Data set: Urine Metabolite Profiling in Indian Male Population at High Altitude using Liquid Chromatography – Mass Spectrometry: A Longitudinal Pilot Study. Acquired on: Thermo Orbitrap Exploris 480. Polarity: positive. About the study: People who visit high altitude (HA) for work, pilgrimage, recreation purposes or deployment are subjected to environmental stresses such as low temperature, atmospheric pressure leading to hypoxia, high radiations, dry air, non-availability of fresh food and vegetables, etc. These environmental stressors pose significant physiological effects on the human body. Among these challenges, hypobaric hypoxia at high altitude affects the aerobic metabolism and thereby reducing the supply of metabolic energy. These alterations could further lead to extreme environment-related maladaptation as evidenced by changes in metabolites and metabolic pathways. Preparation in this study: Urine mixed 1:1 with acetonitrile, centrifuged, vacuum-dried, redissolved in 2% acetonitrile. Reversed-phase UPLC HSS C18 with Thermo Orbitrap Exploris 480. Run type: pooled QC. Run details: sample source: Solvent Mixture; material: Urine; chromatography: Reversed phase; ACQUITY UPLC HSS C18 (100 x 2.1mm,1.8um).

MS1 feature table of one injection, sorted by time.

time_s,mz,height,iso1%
310,305.1248,2.3e6,-
310,426.2327,2.2e6,-
310,230.1028,2.0e6,-
310,144.0810,1.9e6,-
310,153.1277,1.9e6,-
310,195.0767,1.9e6,-
310,551.2360,1.8e6,-
310,317.2077,1.7e6,-
310,391.1539,1.7e6,36
311,130.0500,1.5e7,-
311,344.2285,1.3e7,17
311,344.2074,5.3e6,23
311,225.1238,5.0e6,-
311,327.2019,5.0e6,-
311,119.0857,3.1e6,-
311,578.1878,2.8e6,-
311,217.1591,2.0e6,-
311,360.1773,1.9e6,-
312,304.0490,4.2e6,-
312,507.2448,4.0e6,-
312,244.1317,3.5e6,-
312,566.2276,3.5e6,-
312,344.1821,2.6e6,-
312,224.0921,2.3e6,-
312,422.2030,2.0e6,-
312,198.1128,1.9e6,-
313,174.1491,7.1e6,-
313,147.0766,6.9e6,-
313,136.0755,5.8e6,-
313,225.0617,4.5e6,-
314,342.1917,7.3e6,-
314,390.1401,4.6e6,-
314,269.1499,2.8e6,-
314,608.2936,2.2e6,-
315,310.1767,4.9e6,-
315,219.1132,1.3e7,17
315,329.2077,4.4e6,-
315,226.3733,3.9e6,-
315,831.2882,3.6e6,-
315,847.2597,3.4e6,-
315,358.2078,2.9e6,-
315,102.0551,2.0e6,-
316,378.1779,7.7e6,13
316,220.0972,7.7e6,-
316,303.0746,6.3e6,-
316,226.3709,5.6e6,-
316,101.0711,5.5e6,-
316,393.1526,4.4e6,-
316,236.1650,3.8e6,-
316,525.1951,2.9e6,-
316,436.2087,2.9e6,-
316,846.2533,1.9e6,-
317,381.1885,1.7e7,11
317,300.1810,5.0e6,-
317,527.2510,2.2e6,-
317,583.1493,1.9e6,-
318,185.0811,2.4e6,-
318,266.1501,2.3e6,-
318,343.0964,1.8e6,-
318,487.2297,1.7e6,-
319,427.1582,1.5e7,-
319,115.0755,1.3e7,-
319,147.0443,4.0e6,-
319,591.4224,3.4e6,-
319,217.1074,2.6e6,-
320,217.0975,1.3e7,24
320,316.2124,1.3e7,-
320,304.2124,8.8e6,16
320,481.2093,4.2e6,-
320,241.1076,4.1e6,-
320,259.1182,3.1e6,-
320,316.1218,2.5e6,-
320,400.2188,2.5e6,-
321,372.1872,1.4e7,15
321,245.0925,8.9e6,16
321,203.0819,6.7e6,-
321,221.0925,6.1e6,11
321,157.0763,6.0e6,10
321,320.1611,5.2e6,-
321,401.2040,5.0e6,-
321,144.0810,4.7e6,-
321,285.0851,4.1e6,-
321,189.0914,3.8e6,-
321,175.0868,3.5e6,-
321,434.2329,3.4e6,-
321,402.1404,2.8e6,-
321,290.1968,2.5e6,-
321,387.2022,2.0e6,-
321,418.1719,1.9e6,-
321,243.1228,1.9e6,-
322,226.1078,1.7e7,-
322,229.1551,1.2e7,-
322,182.0815,5.3e6,-
322,326.1175,5.2e6,-
322,330.2281,3.7e6,-
322,328.1761,3.6e6,-
322,274.1113,3.3e6,-
322,132.1021,2.9e6,-
322,287.1065,2.9e6,-
322,285.1339,2.6e6,-
322,303.1445,2.4e6,-
322,164.0379,2.2e6,-
322,245.1864,2.1e6,-
323,246.1704,1.3e7,-
323,360.1297,4.6e6,-
323,229.0646,4.4e6,-
323,228.1599,4.3e6,-
323,459.2249,3.9e6,-
323,107.0493,3.2e6,-
324,114.0664,1.4e7,-
324,507.2438,1.1e7,25
324,147.0767,1.0e7,-
324,244.1319,5.2e6,-
324,114.0915,4.0e6,-
324,264.1269,3.1e6,-
324,281.0904,2.9e6,-
324,101.0711,2.5e6,-
325,255.1344,5.5e6,-
325,342.0696,4.9e6,-
325,197.1288,3.2e6,-
325,324.1812,2.6e6,-
325,485.2616,2.3e6,-
325,452.1594,2.2e6,-
325,371.2284,2.1e6,-
325,306.0483,1.8e6,-
325,480.2560,1.8e6,-
326,314.1968,1.2e7,17
326,147.0807,3.5e6,-
326,323.1543,2.7e6,-
326,169.0862,2.1e6,-
326,191.1434,1.9e6,-
327,310.1655,5.4e6,-
327,428.1958,2.9e6,-
327,287.1496,2.5e6,-
327,304.1220,2.5e6,15
327,393.1590,2.3e6,-
327,261.1339,1.9e6,-
327,393.2123,1.9e6,-
328,340.1762,1.2e7,18
328,274.1113,1.1e7,11
328,423.1805,6.0e6,-
328,225.1126,5.5e6,16
328,348.2388,4.7e6,-
328,346.1979,4.6e6,17
328,199.0969,4.0e6,-
328,320.1245,2.7e6,-
328,293.1172,2.7e6,-
328,440.1926,2.5e6,-
328,345.1551,2.0e6,-
329,330.2282,1.1e7,16
329,269.1501,5.9e6,-
329,304.1396,4.6e6,-
329,155.0706,3.1e6,-
329,163.0393,3.0e6,-
329,267.1808,2.9e6,-
329,608.3135,2.4e6,-
329,172.0971,2.2e6,-
329,220.0972,2.0e6,-
330,228.1599,1.2e7,-
330,284.0957,1.2e7,17
330,210.1493,6.8e6,-
330,339.0508,4.8e6,-
330,218.1755,3.4e6,-
330,315.1557,3.0e6,-
330,402.1404,2.4e6,-
330,209.0812,2.3e6,-
330,385.1138,2.2e6,-
330,327.0876,2.0e6,-
331,374.1455,1.5e7,22
331,377.1464,8.8e6,17
331,189.1278,7.0e6,13
331,418.2082,6.0e6,15
331,163.0757,5.8e6,12
331,245.1865,4.6e6,-
331,149.0236,3.9e6,-
331,339.1081,3.5e6,-
331,418.1720,3.5e6,-
331,306.1377,3.3e6,-
331,379.1010,3.1e6,-
331,550.2328,2.5e6,-
331,259.1181,2.5e6,-
331,461.2140,2.4e6,-
331,291.1743,2.1e6,-
331,407.1908,1.9e6,-
331,226.0901,1.9e6,-
331,366.1766,1.8e6,-
332,390.1404,1.7e7,17
332,287.1607,1.1e7,14
332,121.0286,8.2e6,-
332,169.1703,8.0e6,-
332,231.1133,5.4e6,-
332,161.0964,4.9e6,11
332,390.1955,2.9e6,-
332,362.2182,2.9e6,-
332,196.0608,2.6e6,-
332,342.1919,2.5e6,-
332,232.1007,2.0e6,-
332,202.1078,1.9e6,-
333,290.1968,5.7e6,-
333,326.1968,5.6e6,18
